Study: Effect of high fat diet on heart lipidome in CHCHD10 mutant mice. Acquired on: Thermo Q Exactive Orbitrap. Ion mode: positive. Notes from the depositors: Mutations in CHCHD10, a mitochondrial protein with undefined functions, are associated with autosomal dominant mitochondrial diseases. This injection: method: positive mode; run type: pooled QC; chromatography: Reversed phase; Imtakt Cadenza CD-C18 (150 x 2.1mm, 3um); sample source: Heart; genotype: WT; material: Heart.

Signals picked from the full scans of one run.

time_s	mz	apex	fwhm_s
765	852.6049	4.8e5	17
765	668.5444	4.2e5	15
766	900.5570	1.6e6	10
766	800.5772	1.2e6	11
766	905.5122	1.0e6	11
766	858.5252	6.1e5	12
766	774.5627	5.1e5	11
767	623.5024	8.4e5	11
768	848.5761	1.3e6	11
768	798.5623	1.3e6	10
768	836.5418	5.0e5	11
768	823.5658	7.0e5	20
768	436.4137	6.0e5	9
769	850.5923	1.5e6	15
769	790.5354	6.2e5	13
769	620.4903	5.5e5	12
770	824.5770	1.4e6	11
770	822.5625	1.3e6	21
770	552.1954	4.6e5	12
770	778.5359	1.8e6	10
770	796.5467	6.5e5	11
772	820.5468	8.5e5	12
772	803.5969	4.4e5	12
774	802.5934	8.4e5	14
780	809.5140	5.1e5	15
781	728.5207	1.2e6	24
781	612.1620	8.3e5	10
782	808.5104	1.1e6	15
785	838.5575	1.3e6	11
785	916.5224	8.4e5	10
785	985.5263	4.5e5	10
787	900.5487	4.0e6	10
787	843.5121	8.7e5	14
787	339.2883	5.1e5	10
788	886.3967	9.2e5	11
788	907.3259	7.3e5	11
789	869.3705	2.2e6	11
789	891.3519	1.2e6	11
789	876.5566	7.8e5	12
789	881.5121	5.3e5	12
790	970.4909	1.1e6	11
790	956.4750	5.4e5	10
790	599.5018	4.7e5	12
790	949.5141	4.2e5	15
791	927.5327	7.7e5	14
791	702.5049	9.9e5	13
793	816.5511	1.2e6	12
793	1169.7125	7.8e5	11
793	1191.6949	4.2e5	11
794	312.3251	4.8e6	11
795	755.5394	1.5e6	15
796	754.5361	3.0e6	15
796	854.5670	2.0e6	11
798	826.5333	2.4e6	12
798	842.5073	5.3e5	12
801	1153.7179	1.0e6	12
801	1175.6995	5.8e5	12
802	717.5524	8.5e5	11
803	722.5315	5.5e5	10
804	800.5750	5.2e5	26
806	808.4850	1.2e6	12
807	786.5047	5.2e6	11
811	858.5251	6.2e5	13
812	826.5927	1.0e6	25
814	885.4953	6.6e5	10
816	800.5174	5.5e6	11
816	816.4914	1.3e6	12
816	822.5610	5.6e5	24
820	814.5588	7.7e5	10
820	834.5259	4.5e5	18
821	819.5112	8.6e5	11
822	812.5556	1.6e6	10
822	818.5065	8.6e5	11
823	608.4631	4.0e6	12
823	802.5329	4.0e6	10
824	884.5388	3.2e6	16
824	892.5219	2.8e6	10
824	961.5258	8.2e5	10
824	630.4451	4.5e5	8
824	813.5588	7.9e5	11
825	628.6119	6.3e5	12
825	912.6189	4.6e5	9
825	857.5756	4.2e6	11
825	925.5396	8.1e5	10
825	854.6524	7.6e5	10
825	854.6338	4.3e5	8
826	920.5825	8.0e5	12
827	808.5656	1.1e6	14
827	903.5612	1.0e6	15
827	804.4884	8.8e5	18
827	643.5280	6.1e5	8
827	625.5087	4.7e5	11
828	906.5170	2.1e6	14
828	599.5016	1.9e6	12
828	326.3406	1.6e6	10
828	793.4971	1.2e6	11
828	789.5454	1.2e6	12
828	927.4938	9.9e5	15
828	774.5645	5.0e5	13
829	900.5566	7.0e6	12
829	623.5015	4.2e6	11
829	842.5068	4.0e6	20
829	771.5151	7.5e5	11
829	1013.6170	6.5e5	13
830	388.3410	1.2e6	114
830	905.5122	3.7e6	12
830	788.5418	2.3e6	12
830	883.5302	2.3e6	12
830	792.5510	1.0e6	12
830	921.4823	6.4e5	12
830	928.4980	5.2e5	15
831	911.5104	1.1e6	28
831	600.5049	8.5e5	11
831	904.5628	5.1e5	14
831	862.6038	5.0e5	19
831	838.5266	4.8e5	13
834	836.5193	2.9e6	12
835	697.5232	1.7e6	11
835	546.4867	7.4e5	40
835	858.4999	7.2e5	12
835	678.5049	4.2e6	12
835	848.5799	5.1e5	24
836	909.5466	7.2e5	11
839	926.5730	2.0e6	12
839	931.5279	1.2e6	12
839	649.5177	1.2e6	12
839	1020.7889	4.2e5	12
840	814.5707	7.3e5	12
843	790.5594	1.7e6	11
843	339.2883	9.5e5	14
843	773.5298	8.7e5	14
843	337.2726	8.3e5	15
843	817.4942	4.6e5	10
843	795.5128	1.5e6	12
843	590.4797	4.6e5	11
844	812.5197	5.7e5	11
844	450.4292	4.9e5	13
845	762.5048	1.6e6	16
846	784.4854	4.3e5	9
848	850.5917	1.3e6	16
848	824.5781	4.5e5	10
848	827.5961	4.3e5	6
850	808.5100	6.9e6	13
850	704.5200	6.3e6	30
850	798.5622	7.7e5	18
850	494.5652	5.0e5	7
850	800.5771	4.3e5	15
851	937.5259	3.6e6	6
851	723.5374	3.5e6	8
851	1039.6284	1.2e6	4
851	889.6198	6.3e5	7
853	853.0533	3.9e6	16
853	728.5221	2.0e6	10
853	920.5382	1.7e6	18
853	826.5901	9.5e5	12
853	914.5224	7.6e5	7
855	832.5064	2.7e6	8
855	434.7601	1.4e6	7
858	842.0586	2.6e6	8
858	849.5431	1.7e6	17
860	830.4611	8.2e6	16
860	832.6554	3.8e6	16
860	841.5528	1.5e6	18
861	830.6956	3.5e6	14
861	705.5509	1.7e6	14
864	842.5633	8.9e5	9
865	768.5530	1.2e6	24
867	736.4903	3.3e6	13
868	937.5295	9.2e5	11
868	881.5120	8.5e6	12
868	371.3148	5.5e6	357
868	888.6220	8.4e5	14
869	802.5344	4.9e6	14
869	897.4857	1.7e6	12
869	818.5083	1.2e6	11
869	795.5126	7.2e5	8
869	914.5194	5.1e5	8
871	623.5013	1.6e6	14
871	824.5805	5.9e5	6
871	904.4921	4.7e5	4
872	774.5646	7.9e5	14
872	728.5217	5.1e5	15
872	817.4936	4.7e5	8
873	464.4451	2.1e6	11
873	738.5065	1.2e6	12
873	742.5378	8.3e5	12
873	737.5782	5.1e5	13
875	727.5733	7.7e5	10
875	850.5943	7.5e5	25
875	1072.6293	7.1e5	10
876	923.5001	2.6e6	15
876	820.5819	2.4e6	11
876	703.5635	2.2e6	13
876	840.5738	1.2e6	10
876	798.5621	1.1e6	13
876	339.2885	8.7e5	14
876	624.4820	6.5e5	19
876	643.5277	4.2e5	8
878	906.5980	5.3e6	12
878	770.5099	2.0e6	13
878	802.5937	5.1e5	17
878	786.5989	4.6e5	8
879	848.5786	8.4e5	10
879	621.4865	6.6e5	12
880	784.4855	6.2e6	12
880	826.5342	3.5e6	14
880	842.5055	1.0e6	12
880	723.5383	6.2e5	8
882	752.5182	3.3e6	14
882	800.4605	1.4e6	12
882	929.5086	1.2e6	18
882	651.5321	5.6e5	18
883	834.6001	3.6e6	14
883	928.5880	1.2e6	18
883	768.4924	6.8e5	15
883	839.5382	5.4e5	12
883	937.5268	5.0e5	10
887	838.5334	8.9e5	15
887	689.5572	5.4e5	12
887	338.3406	5.2e5	21
888	814.5325	3.9e6	11
888	879.4940	7.7e5	8
888	523.4705	4.4e5	9
890	704.5207	7.3e6	13
890	857.5149	5.9e6	11
890	784.5126	2.7e6	13
890	873.4822	7.6e5	10
891	835.5295	5.9e6	12
891	932.7378	5.7e5	6
893	788.5569	7.5e6	13
893	894.5400	8.5e5	9
893	795.5131	6.7e5	20
894	778.5341	6.6e6	12
894	896.5349	1.1e6	15
894	687.1818	6.7e5	12
895	817.5577	1.5e6	18
895	913.5255	1.1e6	16
895	825.5379	8.7e5	11
895	686.1801	8.3e5	16
897	810.5254	5.5e6	12
897	890.5200	8.1e5	9
897	807.4460	7.2e5	12
897	961.6728	6.7e5	12
898	829.0531	1.9e6	12
898	865.6237	8.5e5	13
898	850.6057	7.5e5	5
898	734.5698	6.4e5	15
898	688.1792	5.7e5	12
899	818.0549	1.3e6	11
901	861.5449	7.0e6	13
901	883.5292	3.9e6	13
901	1015.6348	1.0e6	13
901	897.5427	7.1e5	12
902	806.4436	1.6e6	15
902	549.4864	1.4e6	19
903	840.5482	1.2e6	8
903	864.6168	1.2e6	15
905	854.5633	5.1e6	16
905	786.5941	7.1e5	12
906	784.5857	2.3e6	11
906	846.5994	2.1e6	12
906	794.5099	1.2e6	20
906	756.6228	1.1e6	13
906	760.5627	8.0e5	24
906	824.5757	6.4e5	10
906	733.5485	5.1e5	6
907	599.5017	2.9e6	12
907	889.6412	1.2e6	9
907	870.5363	1.1e6	15
907	626.2130	1.1e6	16
907	752.5181	4.9e5	13
909	647.5023	4.0e6	12
909	836.5969	1.3e6	11
909	771.5161	1.3e6	15
909	755.5384	7.1e5	9
909	807.9966	5.9e5	9
910	826.4758	7.1e6	13
910	465.4494	8.5e5	12
910	482.4558	7.2e5	9
910	719.5679	6.1e5	5
910	872.4733	5.2e5	9
910	875.6234	4.5e5	4
911	692.5206	2.0e6	11
911	760.5135	7.4e5	9
913	792.5157	5.2e6	13
913	366.3722	2.3e6	9
913	832.4846	1.5e6	16
914	721.5839	3.8e6	13
914	802.5347	2.5e6	23
915	711.5398	2.5e6	11
915	818.5079	9.3e5	15
915	823.6017	8.7e5	19
915	727.5130	4.2e5	12
917	790.5712	9.5e6	18
918	850.5921	3.4e6	16
918	638.4978	2.5e6	17
918	826.5930	1.6e6	16
918	610.5759	1.2e6	12
918	814.4965	7.1e5	13
919	810.6005	2.7e6	16
919	760.4845	2.5e6	10
919	822.5976	1.8e6	15
919	824.5758	1.1e6	14
919	907.5265	9.3e5	12
919	848.5751	8.0e5	9
919	774.5621	6.4e5	13
919	776.4604	5.7e5	7
919	447.3457	4.5e5	12
919	812.5527	4.5e5	7
919	703.5716	4.5e5	13
921	889.5245	1.2e6	12
921	869.5286	4.3e5	15
921	894.5393	4.3e5	7
922	738.5409	2.2e6	15
922	786.5275	1.4e6	13
922	991.6350	1.3e6	16
922	340.3564	9.7e5	12
922	664.5134	4.9e5	19
923	811.6035	1.2e6	20
923	836.5532	9.6e5	12
923	852.6018	5.6e5	22
925	820.5223	9.1e6	12
925	853.5586	2.2e6	18
925	372.3181	1.5e6	55
925	805.0501	1.4e6	6
925	868.5276	9.9e5	12
925	840.6213	9.6e5	14
925	874.5382	7.5e5	6
925	876.6076	5.3e5	11
926	718.5366	2.9e6	22
926	937.6753	9.6e5	12
926	872.5339	9.3e5	14
926	866.5196	7.2e5	9
926	908.6134	7.2e5	8
926	794.0588	5.8e5	7
926	633.5078	5.1e5	24
928	464.4455	1.9e6	14
928	883.5316	1.3e6	12
928	569.5402	8.6e5	11
928	992.6388	6.8e5	14
929	845.5855	1.0e6	22
929	841.6225	7.1e5	14
930	762.5055	7.2e6	14
930	861.5458	1.6e6	15
932	760.5580	1.3e6	11
932	776.5591	6.4e5	12
932	688.4886	5.9e5	11
932	836.6148	5.3e5	9
933	844.5813	1.7e6	23
933	715.5738	1.5e6	16
933	704.5216	1.4e6	15
933	934.5992	1.4e6	11
933	337.2726	4.6e5	15
934	785.4688	3.1e6	12
934	838.5340	1.9e6	15
934	632.5271	1.0e6	19
934	848.6380	6.6e5	8
936	791.4789	1.2e6	13
936	724.6300	5.7e5	8
936	313.2728	4.7e5	19
937	716.5764	6.8e5	13
937	1024.6752	4.5e5	9
938	720.4949	5.5e6	12
938	904.5880	4.6e6	12
938	627.5334	2.9e6	12
938	1167.7016	2.9e6	15
938	887.5607	1.6e6	15
938	909.5443	1.5e6	13
938	618.5110	8.1e5	15
938	742.4755	7.7e5	12
938	1189.6839	7.7e5	14
938	569.3624	5.8e5	14
938	742.5540	5.4e5	8
938	852.6085	5.0e5	7
940	613.5179	2.8e6	12
940	773.5314	1.8e6	14
940	895.5293	1.5e6	12
940	553.3884	1.4e6	16
940	751.5091	1.2e6	12
940	827.4777	4.5e5	8
940	912.5715	4.3e5	11
941	601.5179	6.1e6	23
941	890.5729	3.6e6	12
941	791.5634	2.7e6	13
941	873.5460	1.5e6	13
941	1197.7455	1.3e6	14
941	797.5797	1.3e6	15
941	1046.6582	7.0e5	9
942	795.5155	2.4e6	15
942	564.4279	1.3e6	16
942	633.5298	4.3e5	14
944	750.5042	2.3e6	13
944	1163.7402	4.4e5	13
945	822.5982	5.3e6	13
945	836.5142	2.0e6	9
945	728.6032	8.1e5	15
945	736.4866	6.0e5	11
945	710.5916	5.5e5	12
945	548.5392	4.7e5	9
945	838.5693	4.6e5	7
